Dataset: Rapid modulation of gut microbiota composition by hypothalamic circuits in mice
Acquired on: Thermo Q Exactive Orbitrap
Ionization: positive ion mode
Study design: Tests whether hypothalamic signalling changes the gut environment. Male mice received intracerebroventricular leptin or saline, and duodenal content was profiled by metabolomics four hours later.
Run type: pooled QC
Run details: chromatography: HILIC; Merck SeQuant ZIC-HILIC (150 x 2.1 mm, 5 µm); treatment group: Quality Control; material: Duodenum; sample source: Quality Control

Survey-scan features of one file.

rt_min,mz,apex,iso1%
29.73,84.057,5.8e5,-
29.73,81.025,5.5e4,-
29.73,83.048,3.0e4,-
29.79,84.044,5.5e4,-
29.95,130.159,7.4e5,-
30.00,105.042,9.6e5,-
30.05,116.071,1.2e6,-
30.11,83.081,2.5e5,-
30.11,76.039,2.1e5,-
30.11,61.040,2.1e5,-
30.11,81.047,1.2e5,-
30.11,124.076,8.5e4,-
30.27,81.026,3.9e4,-
30.32,83.041,1.2e5,-
30.38,83.081,1.4e5,-
30.38,137.082,8.2e4,-
30.38,136.087,7.4e4,-
30.38,82.053,7.0e4,-
30.38,110.071,5.9e4,-
30.38,163.098,4.0e4,-
30.38,150.103,3.8e4,-
30.38,125.082,2.9e4,-
30.43,84.081,1.2e6,-
30.43,74.096,9.9e5,-
30.48,88.039,9.6e5,-
30.48,130.159,8.6e5,-
30.48,108.068,6.4e5,-
30.48,88.076,5.2e5,-
30.48,76.039,2.3e5,-
30.48,96.057,5.5e4,-
30.54,72.081,4.7e5,-
30.54,96.064,4.1e5,-
30.54,79.990,3.5e5,-
30.54,123.055,3.5e5,-
30.54,61.040,1.8e5,-
30.59,83.080,1.7e5,-
30.59,82.053,6.6e4,-
30.65,84.081,1.2e6,-
30.65,105.042,1.1e6,-
30.65,90.055,1.1e6,-
30.65,74.096,9.7e5,-
30.65,130.159,9.3e5,-
30.65,84.057,5.0e5,-
30.65,88.076,4.9e5,-
30.65,83.058,4.1e5,5
30.65,67.042,3.2e5,-
30.65,83.040,1.6e5,-
30.65,81.042,1.2e5,-
30.65,95.063,5.3e4,-
30.70,82.048,7.5e5,-
30.75,81.025,4.6e4,-
30.86,74.096,8.9e5,-
30.91,146.980,8.4e5,-
30.91,81.043,1.2e5,-
30.91,82.053,8.2e4,-
30.91,96.057,5.8e4,-
30.97,88.076,4.9e5,-
30.97,124.076,7.9e4,-
30.97,83.065,6.6e4,-
31.07,151.061,1.4e6,-
31.07,84.081,1.1e6,-
31.07,82.048,7.2e5,-
31.07,94.053,4.4e5,-
31.07,96.064,4.1e5,-
31.13,130.159,8.9e5,-
31.18,61.040,1.7e5,-
31.29,83.081,1.4e5,-
31.34,96.064,4.1e5,-
31.45,76.039,2.0e5,-
31.50,105.042,7.4e5,-
31.50,96.057,5.7e4,-
31.56,90.055,9.9e5,-
31.56,137.046,4.1e5,-
31.72,83.040,1.7e5,-
31.77,79.990,3.3e5,-
31.83,108.057,3.2e4,-
31.93,105.042,7.1e5,-
31.99,146.980,9.6e5,-
31.99,88.076,4.4e5,-
31.99,84.044,8.7e4,-
32.04,96.064,4.1e5,-
32.04,76.039,2.0e5,-
32.04,83.080,1.7e5,-
32.09,151.061,1.4e6,-
32.09,84.081,1.2e6,-
32.09,105.042,1.0e6,-
32.09,88.039,9.5e5,-
32.09,84.057,4.7e5,-
32.09,137.046,4.2e5,-
32.09,61.040,1.8e5,-
32.09,82.053,7.5e4,-
32.15,74.096,8.6e5,-
32.15,94.053,4.5e5,-
32.15,67.042,2.7e5,-
32.15,98.071,2.0e5,-
32.15,83.081,1.7e5,-
32.15,66.034,1.7e5,-
32.15,87.092,8.3e4,-
32.15,103.955,8.0e4,-
32.15,73.076,5.4e4,-
32.15,101.107,5.1e4,-
32.15,117.066,4.4e4,-
32.20,112.087,1.5e5,-
32.20,85.076,8.5e4,-
32.20,124.087,7.5e4,-
32.20,145.097,5.0e4,-
32.26,84.057,4.5e5,-
32.26,84.044,8.9e4,-
32.26,96.057,5.9e4,-
32.47,60.045,3.2e5,-
32.47,136.087,8.3e4,-
32.47,149.082,3.7e4,-
32.52,66.034,1.5e5,-
32.52,83.072,2.8e4,-
32.63,151.061,1.4e6,-
32.63,146.980,1.3e6,-
32.63,84.081,1.2e6,-
32.63,74.096,9.1e5,-
32.63,82.048,7.6e5,-
32.68,123.055,3.2e5,-
32.85,88.076,4.9e5,-
32.85,79.990,3.6e5,-
32.85,83.055,7.7e4,-
32.90,83.040,1.7e5,-
